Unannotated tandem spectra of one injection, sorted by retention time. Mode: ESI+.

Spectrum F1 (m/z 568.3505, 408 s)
mz = np.array([81.072, 89.059, 95.086, 102.065, 109.098, 123.118, 124.080, 133.084, 161.131, 177.111, 245.223, 263.232, 307.262, 308.264, 511.803, 565.344, 565.839, 566.345, 566.844, 568.350])
intensity = np.array([1, 2, 2, 1, 2, 1, 1, 3, 1, 1, 1, 1, 11, 3, 1, 2, 2, 1, 1, 100])

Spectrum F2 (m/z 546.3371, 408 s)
mz = np.array([81.070, 89.059, 95.084, 105.069, 107.084, 109.100, 133.085, 147.114, 149.132, 163.150, 177.107, 196.083, 205.088, 245.221, 307.261, 308.263, 309.272, 525.293, 543.329, 543.829, 544.331, 546.337])
intensity = np.array([1, 3, 2, 1, 1, 2, 2, 1, 1, 1, 1, 2, 2, 2, 13, 2, 2, 1, 5, 4, 3, 100])

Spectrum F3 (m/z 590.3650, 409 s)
mz = np.array([133.087, 307.261, 524.331, 587.346, 587.858, 590.364])
intensity = np.array([3, 15, 3, 4, 5, 100])

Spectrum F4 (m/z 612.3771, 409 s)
mz = np.array([133.085, 177.107, 184.071, 307.262, 308.267, 371.169, 609.371, 609.888, 612.375])
intensity = np.array([6, 3, 2, 20, 5, 3, 5, 2, 100])

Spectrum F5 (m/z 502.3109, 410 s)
mz = np.array([81.069, 95.083, 175.147, 233.065, 307.259, 308.259, 371.162, 382.145, 499.302, 499.808, 502.307])
intensity = np.array([9, 6, 9, 12, 19, 8, 9, 7, 9, 8, 100])

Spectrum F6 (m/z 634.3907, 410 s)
mz = np.array([89.058, 95.086, 133.081, 245.228, 307.262, 308.264, 371.170, 568.345, 568.845, 631.387, 631.891, 634.391])
intensity = np.array([4, 3, 2, 2, 8, 3, 3, 3, 1, 2, 3, 100])

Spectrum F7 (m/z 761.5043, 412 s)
mz = np.array([140.064, 307.261, 421.225, 761.503])
intensity = np.array([1, 2, 1, 100])

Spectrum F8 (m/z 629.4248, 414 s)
mz = np.array([102.066, 227.199, 228.202, 629.424])
intensity = np.array([4, 12, 4, 100])

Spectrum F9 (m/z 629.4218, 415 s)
mz = np.array([227.199, 228.201, 626.379, 629.421])
intensity = np.array([19, 4, 3, 100])

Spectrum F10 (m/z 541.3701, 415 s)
mz = np.array([133.086, 227.198, 228.203, 538.324, 541.367])
intensity = np.array([8, 100, 16, 5, 67])

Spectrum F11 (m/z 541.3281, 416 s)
mz = np.array([89.058, 133.086, 177.112, 196.084, 227.199, 228.202, 538.316, 538.821, 541.326])
intensity = np.array([1, 2, 1, 1, 30, 5, 2, 2, 100])

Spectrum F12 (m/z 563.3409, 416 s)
mz = np.array([89.059, 133.083, 134.089, 174.074, 227.199, 228.202, 277.096, 289.165, 307.258, 308.269, 497.298, 560.333, 561.326, 563.339])
intensity = np.array([2, 3, 1, 1, 18, 3, 2, 1, 1, 1, 2, 2, 1, 100])

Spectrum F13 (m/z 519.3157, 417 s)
mz = np.array([89.059, 133.085, 227.199, 228.203, 516.305, 516.808, 519.313])
intensity = np.array([1, 1, 27, 6, 2, 1, 100])

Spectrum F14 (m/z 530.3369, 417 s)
mz = np.array([89.059, 133.086, 177.111, 189.041, 227.200, 228.202, 233.068, 277.095, 333.190, 377.211, 413.247, 483.265, 497.302, 497.804, 498.297, 498.798, 505.282, 506.288])
intensity = np.array([7, 7, 3, 4, 100, 19, 5, 6, 3, 3, 3, 9, 34, 13, 7, 3, 14, 3])

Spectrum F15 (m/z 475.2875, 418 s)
mz = np.array([89.058, 133.083, 174.072, 196.083, 227.199, 228.202, 472.277, 472.782, 475.287])
intensity = np.array([2, 2, 2, 2, 51, 9, 4, 3, 100])

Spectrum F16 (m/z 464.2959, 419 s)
mz = np.array([89.058, 133.084, 189.043, 227.199, 228.203, 233.068, 277.090, 333.186, 431.256])
intensity = np.array([6, 4, 4, 100, 13, 5, 3, 5, 4])

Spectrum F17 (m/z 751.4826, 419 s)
mz = np.array([227.200, 751.483])
intensity = np.array([1, 100])

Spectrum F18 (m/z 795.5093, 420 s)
mz = np.array([227.199, 228.203, 795.509])
intensity = np.array([1, 1, 100])

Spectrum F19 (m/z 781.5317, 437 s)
mz = np.array([780.117, 781.530])
intensity = np.array([2, 100])

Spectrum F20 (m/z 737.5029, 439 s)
mz = np.array([737.404, 737.503])
intensity = np.array([2, 100])

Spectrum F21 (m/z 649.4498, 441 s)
mz = np.array([649.363, 649.450])
intensity = np.array([1, 100])

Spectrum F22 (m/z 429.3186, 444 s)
mz = np.array([311.293, 312.297, 429.318])
intensity = np.array([13, 4, 100])

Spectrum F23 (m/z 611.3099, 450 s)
mz = np.array([80.946, 89.058, 607.890, 608.399, 609.394, 611.308])
intensity = np.array([3, 2, 3, 3, 3, 100])

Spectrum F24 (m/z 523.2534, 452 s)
mz = np.array([523.254])
intensity = np.array([100])

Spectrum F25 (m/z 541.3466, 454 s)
mz = np.array([284.296, 541.343])
intensity = np.array([6, 100])

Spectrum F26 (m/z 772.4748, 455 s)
mz = np.array([133.081, 177.111, 307.263, 308.263, 772.469])
intensity = np.array([6, 5, 15, 5, 100])

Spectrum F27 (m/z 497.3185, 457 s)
mz = np.array([103.075, 494.307, 494.809, 497.318])
intensity = np.array([5, 4, 5, 100])

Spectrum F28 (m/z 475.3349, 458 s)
mz = np.array([82.943, 307.105, 333.187, 472.305])
intensity = np.array([63, 78, 68, 100])

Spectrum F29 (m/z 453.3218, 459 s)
mz = np.array([80.946, 103.072, 450.291, 450.782])
intensity = np.array([62, 100, 88, 75])

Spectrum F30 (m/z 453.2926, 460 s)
mz = np.array([147.101, 177.111, 453.292])
intensity = np.array([6, 6, 100])

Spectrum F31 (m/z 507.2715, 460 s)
mz = np.array([359.187, 507.271])
intensity = np.array([5, 100])

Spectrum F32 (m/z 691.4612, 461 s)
mz = np.array([305.244, 316.901, 691.464])
intensity = np.array([3, 2, 100])

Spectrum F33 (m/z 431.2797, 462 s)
mz = np.array([80.949, 119.082, 139.991, 373.231, 431.279])
intensity = np.array([9, 10, 10, 10, 100])

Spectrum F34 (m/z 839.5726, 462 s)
mz = np.array([839.572])
intensity = np.array([100])

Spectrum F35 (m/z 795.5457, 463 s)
mz = np.array([795.546])
intensity = np.array([100])

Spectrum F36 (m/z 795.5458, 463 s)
mz = np.array([795.355, 795.546])
intensity = np.array([1, 100])

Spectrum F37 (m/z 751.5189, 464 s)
mz = np.array([751.519])
intensity = np.array([100])

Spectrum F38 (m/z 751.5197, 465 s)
mz = np.array([751.519])
intensity = np.array([100])

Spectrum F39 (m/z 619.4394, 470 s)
mz = np.array([125.990, 269.937, 289.942, 290.923, 291.937, 331.954, 333.946, 351.958, 353.956, 373.965, 393.970, 395.965, 413.976, 415.973, 455.987, 457.984, 475.993, 477.988, 540.006, 541.010, 558.017, 619.440])
intensity = np.array([1, 1, 1, 1, 1, 3, 1, 2, 1, 1, 5, 1, 3, 3, 4, 1, 5, 8, 25, 2, 8, 100])

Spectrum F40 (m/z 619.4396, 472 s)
mz = np.array([125.988, 168.002, 269.933, 287.947, 289.942, 290.923, 291.937, 309.951, 329.954, 331.953, 333.947, 351.960, 353.955, 373.963, 393.970, 395.964, 413.978, 415.974, 455.987, 457.983, 475.993, 477.989, 478.974, 540.006, 541.010, 558.017, 559.020, 619.440])
intensity = np.array([4, 3, 5, 2, 7, 4, 4, 3, 3, 10, 4, 7, 5, 3, 19, 4, 11, 10, 14, 4, 17, 33, 2, 78, 7, 28, 3, 100])

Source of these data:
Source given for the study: Marine Sediment
Mass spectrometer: impact
Sample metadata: material: marine reef sediment; extract: 50% methanol; method: C18 RP-UHPLC, positive mode, Bruker maXis Impact
Study: SEED Sediment Samples Dec 2018
Tags: Marine Sediment, Reef, Soil
MassIVE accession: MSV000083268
